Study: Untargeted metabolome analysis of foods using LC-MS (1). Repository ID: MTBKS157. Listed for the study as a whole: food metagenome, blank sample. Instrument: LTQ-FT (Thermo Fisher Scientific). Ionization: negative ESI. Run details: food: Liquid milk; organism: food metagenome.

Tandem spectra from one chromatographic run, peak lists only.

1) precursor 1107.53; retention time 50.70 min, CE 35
{1089.5427, 1000}, {1087.1017, 43}, {1070.9348, 22}, {1045.1351, 59}, {1032.5516, 93}, {988.2246, 120}, {978.7810, 30}, {960.6509, 26}, {942.2880, 53}, {861.6691, 51}, {841.2958, 22}, {816.7767, 25}, {803.2888, 330}, {790.4874, 155}, {756.3131, 58}, {742.6184, 28}, {677.5485, 38}, {674.5632, 27}, {586.5798, 136}, {546.3276, 48}, {431.3417, 246}, {374.3886, 31}

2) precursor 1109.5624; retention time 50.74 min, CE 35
{1091.6101, 1000}, {1090.5443, 772}, {1066.4393, 64}, {1047.8287, 102}, {1046.6890, 92}, {1033.2427, 74}, {990.5088, 56}, {978.5216, 228}, {934.5804, 552}, {868.7777, 107}, {845.5994, 55}, {833.4717, 304}, {792.4503, 106}, {791.4734, 115}, {776.5372, 202}, {754.5015, 134}, {678.5291, 59}, {626.5225, 70}, {608.5510, 62}, {595.7739, 57}, {547.2793, 60}, {528.8458, 83}, {500.5837, 216}, {482.3991, 845}, {466.9403, 55}, {432.1755, 80}, {431.4140, 81}, {417.3596, 90}

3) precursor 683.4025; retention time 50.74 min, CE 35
{667.4072, 85}, {661.3041, 24}, {647.7123, 55}, {637.8538, 77}, {636.0870, 41}, {632.0617, 26}, {617.1402, 135}, {569.4841, 23}, {567.3215, 56}, {566.3073, 54}, {557.2877, 22}, {477.6688, 22}, {470.3626, 123}, {440.4542, 747}, {439.3373, 1000}, {396.4482, 28}, {395.3558, 80}, {384.2891, 52}, {369.4576, 36}, {358.3895, 55}, {357.3442, 297}, {356.2527, 38}, {340.1322, 94}, {339.3721, 109}, {285.2004, 28}, {244.1251, 115}, {243.0797, 244}, {215.1491, 47}

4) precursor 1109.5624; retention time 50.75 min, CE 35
{1092.5397, 326}, {1091.5337, 365}, {1065.8123, 40}, {1048.8131, 117}, {996.5221, 93}, {979.5760, 48}, {978.4269, 240}, {973.1566, 40}, {962.5164, 39}, {950.3403, 78}, {944.6194, 41}, {935.5348, 499}, {934.5927, 332}, {868.7739, 62}, {862.5242, 34}, {849.4630, 104}, {833.5625, 65}, {792.5057, 46}, {776.4640, 58}, {759.9858, 42}, {755.5033, 216}, {754.5365, 296}, {736.7299, 35}, {704.6420, 70}, {483.3870, 226}, {482.4601, 1000}, {438.2340, 37}, {431.4868, 62}

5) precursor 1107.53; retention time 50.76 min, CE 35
{1090.5984, 20}, {1089.5767, 1000}, {1078.7150, 20}, {1045.5988, 34}, {1032.7092, 75}, {988.6631, 22}, {970.5648, 56}, {843.7400, 25}, {803.3391, 130}, {790.5212, 156}, {772.7975, 24}, {675.4626, 113}, {577.7347, 38}, {528.2645, 33}, {484.2701, 22}, {431.1894, 76}, {357.0946, 28}, {320.2388, 24}

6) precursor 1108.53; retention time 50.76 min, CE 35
{1090.4811, 576}, {1089.5724, 1000}, {1063.6714, 43}, {1046.9104, 41}, {1035.6631, 47}, {1032.7271, 186}, {993.7006, 56}, {989.7703, 108}, {988.6914, 312}, {915.6199, 75}, {843.6827, 49}, {831.5159, 45}, {803.5991, 86}, {791.6426, 82}, {790.4708, 162}, {772.2374, 74}, {729.5544, 56}, {716.6646, 44}, {653.4261, 69}, {614.3585, 64}, {547.2899, 118}, {546.4698, 87}, {456.5411, 31}, {432.2500, 94}, {431.2639, 289}, {357.2873, 52}, {347.2235, 59}, {339.3847, 38}

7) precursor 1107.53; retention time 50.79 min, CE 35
{1092.6454, 38}, {1090.8445, 36}, {1089.5555, 1000}, {1070.5953, 28}, {1062.4678, 44}, {1045.6860, 99}, {1032.6248, 92}, {990.5096, 25}, {988.7727, 114}, {876.9728, 32}, {867.4487, 79}, {803.5563, 180}, {790.4191, 122}, {648.6516, 36}, {486.3338, 70}, {431.2485, 155}, {374.2076, 70}

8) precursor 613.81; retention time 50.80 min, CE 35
{604.2576, 797}, {596.0751, 373}, {595.0782, 1000}, {572.9847, 204}, {567.6674, 876}, {566.6102, 347}, {553.3745, 298}, {529.4851, 617}, {517.4660, 177}, {500.2888, 210}, {493.8541, 159}, {465.1210, 365}, {463.0685, 261}, {451.2700, 237}, {409.0238, 806}, {373.2421, 608}, {367.0463, 99}, {333.3918, 341}

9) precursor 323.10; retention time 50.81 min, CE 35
{305.2282, 1000}, {294.9323, 91}, {288.0791, 249}, {287.0961, 200}, {284.7555, 138}, {283.7411, 131}, {281.1219, 84}, {279.0272, 576}, {277.2664, 243}, {243.9081, 74}, {243.0996, 68}, {237.0805, 68}, {233.1390, 501}, {227.2058, 70}, {224.0379, 415}, {221.1743, 275}, {219.1832, 56}, {205.1718, 68}, {203.1458, 173}, {181.0296, 65}, {177.0234, 129}, {167.2052, 108}, {162.9408, 64}, {161.0180, 397}, {142.8811, 201}, {112.9394, 160}, {101.0298, 162}, {96.8977, 129}

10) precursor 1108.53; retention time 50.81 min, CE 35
{1090.6971, 518}, {1089.6014, 1000}, {1033.5305, 38}, {1032.8141, 117}, {988.2576, 55}, {975.5157, 37}, {922.7562, 20}, {804.6456, 127}, {803.4117, 95}, {791.6774, 46}, {790.3638, 134}, {785.7539, 29}, {774.7602, 62}, {772.4496, 88}, {768.2030, 85}, {715.5616, 29}, {678.3035, 28}, {677.6246, 30}, {675.2589, 32}, {560.7292, 41}, {547.1444, 75}, {529.4897, 83}, {432.4331, 42}, {431.4222, 115}, {430.7315, 26}, {427.3037, 20}

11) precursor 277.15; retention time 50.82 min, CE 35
{259.0971, 1000}, {241.1372, 101}, {233.0938, 44}, {231.9702, 35}, {231.0385, 43}, {217.1798, 24}, {215.0668, 88}, {199.0504, 138}, {186.9472, 24}, {173.0917, 22}

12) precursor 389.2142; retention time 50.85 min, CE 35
{372.3134, 41}, {371.3029, 1000}, {360.0467, 32}, {355.2952, 28}, {353.3620, 185}, {346.8858, 101}, {344.9240, 81}, {344.1900, 79}, {343.0076, 197}, {329.2396, 99}, {322.9742, 34}, {295.3544, 27}, {293.1031, 100}, {289.2224, 28}, {275.0023, 38}, {241.1496, 41}, {215.1909, 26}, {196.9688, 24}, {191.0391, 21}, {175.9896, 36}, {156.8876, 49}, {143.1471, 30}, {112.9536, 151}
